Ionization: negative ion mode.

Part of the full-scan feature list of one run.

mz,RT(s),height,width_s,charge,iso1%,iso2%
771.397,399,1.1e4,10,-,-,-
778.413,399,1.0e4,17,-,-,-
267.233,400,3.9e4,12,1,19,-
435.253,400,3.6e4,10,1,24,-
636.354,400,3.4e4,8,-,-,-
682.360,400,3.0e4,8,1,40,109
930.588,400,1.8e4,7,1,50,-
638.369,400,1.8e4,8,-,-,-
457.252,400,1.7e4,7,-,-,-
573.210,400,1.6e4,8,1,39,-
948.510,400,1.5e4,19,-,-,-
680.343,400,1.2e4,10,-,-,-
738.384,400,1.1e4,13,1,68,48
557.304,402,1.6e5,7,1,30,10
409.237,402,6.7e4,8,1,22,-
904.571,402,2.8e4,7,-,-,-
568.327,402,2.7e4,8,-,-,-
946.497,402,2.6e4,19,-,-,-
858.480,402,2.3e4,13,1,45,-
536.301,402,2.0e4,8,-,-,-
928.487,402,1.9e4,38,1,57,-
650.369,402,1.8e4,8,1,40,-
724.372,402,1.8e4,8,1,55,-
723.371,402,1.7e4,10,-,-,-
944.482,402,1.6e4,17,1,75,-
874.475,402,1.6e4,19,1,46,-
652.384,402,1.5e4,10,1,45,-
592.297,402,1.3e4,8,1,45,-
856.464,402,1.3e4,19,1,61,-
760.406,402,1.2e4,12,1,62,-
494.327,402,1.2e4,10,-,-,-
667.344,402,1.1e4,7,-,-,-
727.371,402,1.1e4,8,1,62,-
759.396,402,1.0e4,10,-,-,-
722.390,402,1.0e4,10,-,-,-
491.240,402,1.0e4,15,-,-,-
219.175,404,4.6e4,8,-,-,-
962.492,404,2.7e4,19,1,66,-
947.615,404,2.0e4,8,-,-,-
638.334,404,1.9e4,8,-,-,-
433.333,404,1.7e4,10,-,-,-
664.349,404,1.6e4,10,1,42,-
732.376,404,1.4e4,12,1,44,-
746.391,404,1.1e4,12,1,46,-
578.221,405,5.0e4,7,-,-,-
552.205,405,4.5e4,5,-,-,-
930.502,405,3.8e4,48,-,-,-
594.343,405,3.0e4,8,-,-,-
676.386,405,2.8e4,8,1,42,29
580.328,405,2.7e4,5,-,-,-
973.631,405,2.1e4,7,-,-,-
709.354,405,2.0e4,8,1,51,-
442.297,407,2.3e4,10,-,-,-
704.380,407,1.8e4,10,1,34,-
715.371,407,1.4e4,8,1,61,-
590.382,407,1.2e4,8,-,-,-
1006.690,407,1.1e4,9,-,-,-
258.319,409,1.7e5,7,1,17,-
506.327,409,1.5e5,17,1,31,5
608.323,409,1.5e5,9,1,33,9
258.392,409,1.1e5,7,-,-,-
528.311,409,7.6e4,14,1,31,-
729.386,409,4.6e4,8,1,52,16
640.350,409,2.8e4,9,1,30,-
258.670,409,2.4e4,9,-,-,-
586.402,409,2.2e4,7,-,-,-
258.651,409,2.2e4,7,-,-,-
258.745,409,2.0e4,7,-,-,-
258.782,409,2.0e4,7,-,-,-
258.708,409,1.9e4,7,-,-,-
258.632,409,1.7e4,7,3,77,-
340.256,409,1.7e4,7,-,-,-
258.952,409,1.6e4,7,-,-,-
626.335,409,1.5e4,8,-,-,-
258.989,409,1.5e4,7,-,-,-
258.875,409,1.5e4,7,-,-,-
259.027,409,1.4e4,7,-,-,-
512.365,409,1.4e4,7,-,-,-
258.837,409,1.3e4,7,-,-,-
620.359,409,1.3e4,14,1,39,-
258.914,409,1.1e4,7,-,-,-
378.243,409,1.0e4,68,-,-,-
255.393,410,2.0e5,9,-,-,-
255.354,410,1.9e5,9,1,13,-
257.240,410,1.6e5,9,-,-,-
599.506,410,1.5e5,7,-,-,-
599.424,410,1.3e5,9,1,46,6
1199.653,410,1.3e5,7,1,64,23
599.536,410,4.7e4,9,2,43,-
697.360,410,4.5e4,10,1,39,21
255.724,410,3.6e4,9,3,62,-
255.649,410,3.4e4,7,3,67,-
255.704,410,3.3e4,9,3,57,-
255.759,410,3.1e4,9,-,-,-
255.668,410,3.1e4,9,3,65,-
255.630,410,2.9e4,9,3,71,-
255.686,410,2.8e4,9,-,-,-
255.593,410,2.7e4,9,2,42,-
255.612,410,2.4e4,9,-,-,-
337.237,410,2.4e4,9,-,-,-
